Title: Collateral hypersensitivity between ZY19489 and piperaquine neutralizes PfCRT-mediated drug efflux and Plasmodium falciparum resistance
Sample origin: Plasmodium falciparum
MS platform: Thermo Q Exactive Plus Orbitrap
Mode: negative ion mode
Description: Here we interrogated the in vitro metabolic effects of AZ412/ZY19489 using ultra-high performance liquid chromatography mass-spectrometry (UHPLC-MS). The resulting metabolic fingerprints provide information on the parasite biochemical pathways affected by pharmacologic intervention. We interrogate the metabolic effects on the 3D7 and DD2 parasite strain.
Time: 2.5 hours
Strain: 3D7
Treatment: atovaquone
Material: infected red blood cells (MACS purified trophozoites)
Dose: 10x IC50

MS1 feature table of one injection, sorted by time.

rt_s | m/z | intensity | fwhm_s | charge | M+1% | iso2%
1247 | 546.364 | 1.2e5 | 8 | - | - | -
1247 | 307.240 | 8.1e4 | 8 | - | - | -
1247 | 372.256 | 6.5e4 | 4 | - | - | -
1247 | 496.341 | 6.4e4 | 24 | - | - | -
1247 | 451.392 | 6.3e4 | 4 | - | - | -
1247 | 386.306 | 6.1e4 | 5 | - | - | -
1247 | 533.362 | 5.7e4 | 63 | - | - | -
1247 | 452.340 | 5.6e4 | 27 | - | - | -
1247 | 379.298 | 1.4e5 | 19 | - | - | -
1248 | 357.241 | 3.5e5 | 5 | 1 | 18 | -
1248 | 267.234 | 1.0e5 | 11 | - | - | -
1248 | 410.366 | 6.3e4 | 11 | - | - | -
1248 | 287.235 | 5.5e4 | 4 | - | - | -
1248 | 379.262 | 2.0e5 | 6 | 1 | 24 | -
1248 | 439.283 | 1.7e5 | 6 | - | - | -
1248 | 441.371 | 1.6e5 | 8 | - | - | -
1248 | 420.296 | 1.0e5 | 11 | - | - | -
1248 | 387.250 | 1.0e5 | 6 | - | - | -
1248 | 361.272 | 6.8e4 | 10 | - | - | -
1248 | 360.277 | 6.1e4 | 5 | - | - | -
1248 | 434.293 | 5.8e4 | 4 | - | - | -
1248 | 305.196 | 5.5e4 | 3 | - | - | -
1249 | 398.312 | 1.4e5 | 12 | - | - | -
1249 | 364.234 | 1.0e5 | 5 | - | - | -
1249 | 363.238 | 5.9e4 | 5 | - | - | -
1250 | 476.321 | 5.4e5 | 5 | - | - | -
1250 | 258.208 | 4.0e5 | 5 | 1 | 18 | -
1250 | 432.315 | 2.4e5 | 5 | - | - | -
1250 | 353.202 | 2.2e5 | 5 | - | - | -
1250 | 549.316 | 5.6e4 | 2 | - | - | -
1250 | 743.594 | 5.2e4 | 2 | - | - | -
1250 | 407.270 | 4.2e5 | 5 | 1 | 15 | 29
1250 | 383.293 | 3.5e5 | 26 | 1 | 24 | -
1250 | 430.330 | 2.3e5 | 10 | 1 | 22 | -
1250 | 451.356 | 2.2e5 | 10 | 1 | 26 | -
1250 | 466.367 | 2.0e5 | 6 | 1 | 29 | -
1250 | 309.220 | 1.8e5 | 5 | - | - | -
1250 | 373.264 | 1.7e5 | 9 | - | - | -
1250 | 293.188 | 1.5e5 | 5 | - | - | -
1250 | 459.301 | 1.4e5 | 15 | - | - | -
1250 | 467.281 | 1.2e5 | 5 | - | - | -
1250 | 251.250 | 8.0e4 | 4 | - | - | -
1250 | 410.304 | 5.3e4 | 4 | - | - | -
1251 | 439.320 | 5.3e5 | 16 | 1 | 27 | -
1251 | 421.382 | 2.7e5 | 15 | 1 | 29 | -
1251 | 411.361 | 1.4e5 | 11 | - | - | -
1251 | 431.306 | 1.2e5 | 8 | - | - | -
1251 | 835.538 | 8.3e4 | 64 | - | - | -
1251 | 505.310 | 6.3e4 | 4 | - | - | -
1251 | 350.283 | 5.8e4 | 5 | - | - | -
1251 | 406.346 | 5.2e4 | 4 | - | - | -
1251 | 447.309 | 1.3e5 | 11 | - | - | -
1251 | 428.351 | 7.5e4 | 23 | - | - | -
1251 | 582.524 | 7.1e4 | 19 | - | - | -
1251 | 285.256 | 5.6e4 | 8 | - | - | -
1252 | 483.346 | 5.4e5 | 16 | 1 | 24 | -
1252 | 413.377 | 4.3e5 | 9 | 1 | 25 | -
1252 | 470.362 | 1.1e5 | 13 | - | - | -
1252 | 479.351 | 1.0e5 | 43 | - | - | -
1252 | 475.394 | 9.1e4 | 10 | - | - | -
1252 | 290.225 | 6.5e4 | 4 | - | - | -
1252 | 475.356 | 6.2e4 | 55 | - | - | -
1252 | 415.275 | 6.0e4 | 4 | - | - | -
1252 | 455.351 | 3.5e5 | 16 | 1 | 26 | -
1252 | 485.281 | 2.7e5 | 5 | 1 | 35 | 30
1252 | 269.213 | 2.2e5 | 5 | - | - | -
1252 | 403.298 | 2.2e5 | 11 | 1 | 26 | -
1252 | 414.316 | 1.8e5 | 6 | - | - | -
1252 | 440.259 | 1.4e5 | 6 | - | - | -
1252 | 319.229 | 9.7e4 | 8 | - | - | -
1252 | 416.314 | 7.5e4 | 8 | - | - | -
1252 | 460.292 | 6.0e4 | 4 | - | - | -
1252 | 356.238 | 5.7e4 | 2 | - | - | -
1252 | 372.233 | 5.2e4 | 4 | - | - | -
1253 | 354.267 | 4.6e5 | 11 | 1 | 22 | -
1253 | 432.386 | 1.6e5 | 13 | 1 | 32 | -
1253 | 419.272 | 7.4e4 | 5 | - | - | -
1253 | 363.244 | 6.5e4 | 7 | - | - | -
1253 | 465.307 | 6.2e4 | 8 | - | - | -
1253 | 521.361 | 5.6e4 | 62 | - | - | -
1253 | 446.316 | 5.5e4 | 8 | - | - | -
1253 | 418.276 | 5.5e4 | 3 | - | - | -
1254 | 346.242 | 3.4e5 | 5 | 1 | 17 | -
1254 | 475.264 | 2.0e5 | 5 | 1 | 28 | -
1254 | 457.286 | 9.3e4 | 26 | - | - | -
1254 | 366.228 | 8.4e4 | 5 | - | - | -
1254 | 452.304 | 7.8e4 | 6 | - | - | -
1254 | 448.308 | 6.8e4 | 5 | - | - | -
1254 | 428.259 | 6.7e4 | 4 | - | - | -
1254 | 255.198 | 6.4e4 | 6 | - | - | -
1254 | 377.327 | 6.0e4 | 9 | - | - | -
1254 | 335.212 | 5.9e4 | 6 | - | - | -
1254 | 425.377 | 5.6e4 | 8 | - | - | -
1254 | 389.253 | 3.7e5 | 5 | 1 | 16 | 33
1254 | 473.398 | 1.7e5 | 15 | - | - | -
1254 | 554.529 | 1.5e5 | 6 | 1 | 40 | -
1254 | 382.298 | 1.4e5 | 7 | - | - | -
1254 | 435.325 | 1.0e5 | 68 | - | - | -
1254 | 498.393 | 8.1e4 | 17 | - | - | -
1254 | 380.213 | 7.7e4 | 4 | - | - | -
1254 | 568.508 | 7.3e4 | 12 | - | - | -
1254 | 470.333 | 6.4e4 | 21 | - | - | -
1255 | 481.330 | 2.9e5 | 7 | 1 | 29 | -
1255 | 397.228 | 1.3e5 | 5 | - | - | -
1255 | 513.448 | 1.2e5 | 6 | - | - | -
1255 | 276.198 | 9.4e4 | 5 | - | - | -
1255 | 360.220 | 9.1e4 | 9 | - | - | -
1255 | 334.288 | 1.5e5 | 7 | - | - | -
1255 | 510.429 | 9.8e4 | 14 | - | - | -
1255 | 391.335 | 5.5e4 | 5 | - | - | -
1255 | 306.245 | 5.5e4 | 4 | - | - | -
1255 | 538.424 | 5.3e4 | 5 | - | - | -
1256 | 407.330 | 3.8e5 | 18 | 1 | 28 | -
1256 | 445.309 | 2.1e5 | 6 | - | - | -
1256 | 324.256 | 1.9e5 | 6 | - | - | -
1256 | 443.306 | 1.5e5 | 13 | - | - | -
1256 | 313.240 | 1.5e5 | 6 | - | - | -
1256 | 456.346 | 1.1e5 | 9 | - | - | -
1256 | 658.594 | 1.1e5 | 7 | - | - | -
1256 | 312.256 | 7.4e4 | 4 | - | - | -
1256 | 373.309 | 7.3e4 | 5 | - | - | -
1256 | 402.267 | 6.8e4 | 8 | - | - | -
1256 | 310.240 | 6.7e4 | 5 | - | - | -
1256 | 474.264 | 6.3e4 | 11 | - | - | -
1256 | 270.228 | 5.2e4 | 4 | - | - | -
1257 | 367.298 | 4.3e5 | 6 | 1 | 24 | -
1257 | 404.270 | 3.1e5 | 6 | 1 | 22 | 33
1257 | 414.299 | 2.7e5 | 5 | 1 | 18 | -
1257 | 390.339 | 1.2e5 | 6 | - | - | -
1257 | 469.330 | 2.3e5 | 31 | - | - | -
1257 | 413.276 | 6.1e4 | 5 | - | - | -
1258 | 810.532 | 3.0e5 | 68 | - | - | -
1258 | 283.248 | 7.8e4 | 2 | - | - | -
1258 | 441.255 | 7.1e4 | 5 | - | - | -
1258 | 314.271 | 6.9e4 | 8 | - | - | -
1258 | 441.291 | 6.3e4 | 24 | - | - | -
1258 | 765.530 | 6.3e4 | 80 | - | - | -
1258 | 438.336 | 6.0e4 | 15 | - | - | -
1258 | 306.209 | 5.8e4 | 4 | - | - | -
1258 | 540.476 | 5.5e4 | 17 | - | - | -
1258 | 336.256 | 3.3e5 | 6 | 1 | 21 | -
1258 | 342.266 | 2.6e5 | 8 | 1 | 22 | -
1258 | 652.541 | 1.6e5 | 5 | - | - | -
1258 | 405.291 | 1.3e5 | 12 | - | - | -
1258 | 458.318 | 1.3e5 | 10 | - | - | -
1258 | 433.358 | 1.0e5 | 7 | - | - | -
1258 | 610.592 | 8.0e4 | 14 | - | - | -
1258 | 537.428 | 6.5e4 | 16 | - | - | -
1258 | 336.220 | 6.0e4 | 5 | - | - | -
1259 | 433.310 | 4.8e5 | 5 | - | - | -
1259 | 275.166 | 1.8e5 | 5 | - | - | -
1259 | 263.214 | 1.7e5 | 6 | - | - | -
1259 | 510.393 | 6.5e4 | 41 | - | - | -
1259 | 403.281 | 5.8e4 | 4 | - | - | -
1259 | 739.671 | 5.7e4 | 3 | - | - | -
1259 | 478.321 | 5.5e4 | 4 | - | - | -
1259 | 496.414 | 5.2e4 | 8 | - | - | -
1259 | 388.269 | 4.5e5 | 5 | 1 | 13 | 41
1259 | 344.261 | 3.9e5 | 5 | 1 | 14 | 81
1259 | 250.146 | 3.6e5 | 5 | - | - | -
1259 | 379.229 | 2.9e5 | 5 | 1 | 16 | -
1259 | 567.487 | 2.7e5 | 4 | 1 | 34 | -
1259 | 365.244 | 2.6e5 | 5 | 1 | 18 | -
1259 | 482.362 | 2.2e5 | 9 | 1 | 27 | -
1259 | 380.282 | 2.1e5 | 13 | 1 | 22 | -
1259 | 319.217 | 1.5e5 | 5 | - | - | -
1259 | 409.345 | 1.3e5 | 8 | - | - | -
1259 | 271.229 | 1.3e5 | 5 | - | - | -
1259 | 432.315 | 8.2e4 | 4 | - | - | -
1259 | 467.281 | 7.8e4 | 4 | - | - | -
1259 | 330.209 | 6.4e4 | 6 | - | - | -
1259 | 655.541 | 6.0e4 | 2 | - | - | -
1259 | 442.367 | 5.9e4 | 5 | - | - | -
1259 | 387.273 | 5.3e4 | 3 | - | - | -
1259 | 615.516 | 5.2e4 | 4 | - | - | -
1260 | 517.441 | 5.0e5 | 9 | 1 | 27 | -
1260 | 454.356 | 2.3e5 | 13 | 1 | 27 | -
1260 | 811.536 | 1.5e5 | 70 | - | - | -
1260 | 431.314 | 1.5e5 | 7 | - | - | -
1260 | 305.213 | 1.3e5 | 10 | - | - | -
1260 | 516.445 | 1.2e5 | 9 | - | - | -
1260 | 333.209 | 1.0e5 | 5 | - | - | -
1260 | 410.366 | 9.6e4 | 5 | - | - | -
1260 | 551.411 | 9.4e4 | 9 | - | - | -
1260 | 362.272 | 8.6e4 | 6 | - | - | -
1260 | 550.461 | 8.6e4 | 8 | - | - | -
1260 | 637.530 | 7.0e4 | 4 | - | - | -
1260 | 295.229 | 6.7e4 | 14 | - | - | -
1260 | 714.511 | 6.1e4 | 79 | - | - | -
1260 | 568.472 | 5.6e4 | 7 | - | - | -
1260 | 578.492 | 5.5e4 | 4 | - | - | -
1261 | 377.283 | 1.6e5 | 10 | 1 | 25 | -
1261 | 561.448 | 1.2e5 | 10 | 1 | 42 | -
1261 | 613.519 | 1.1e5 | 5 | - | - | -
1261 | 422.341 | 7.1e4 | 22 | - | - | -
1261 | 428.322 | 5.5e4 | 4 | - | - | -
1262 | 269.213 | 2.5e5 | 5 | 1 | 19 | -
1262 | 323.191 | 1.4e5 | 5 | - | - | -
1262 | 417.291 | 8.1e4 | 10 | - | - | -
1262 | 258.208 | 2.0e5 | 5 | - | - | -
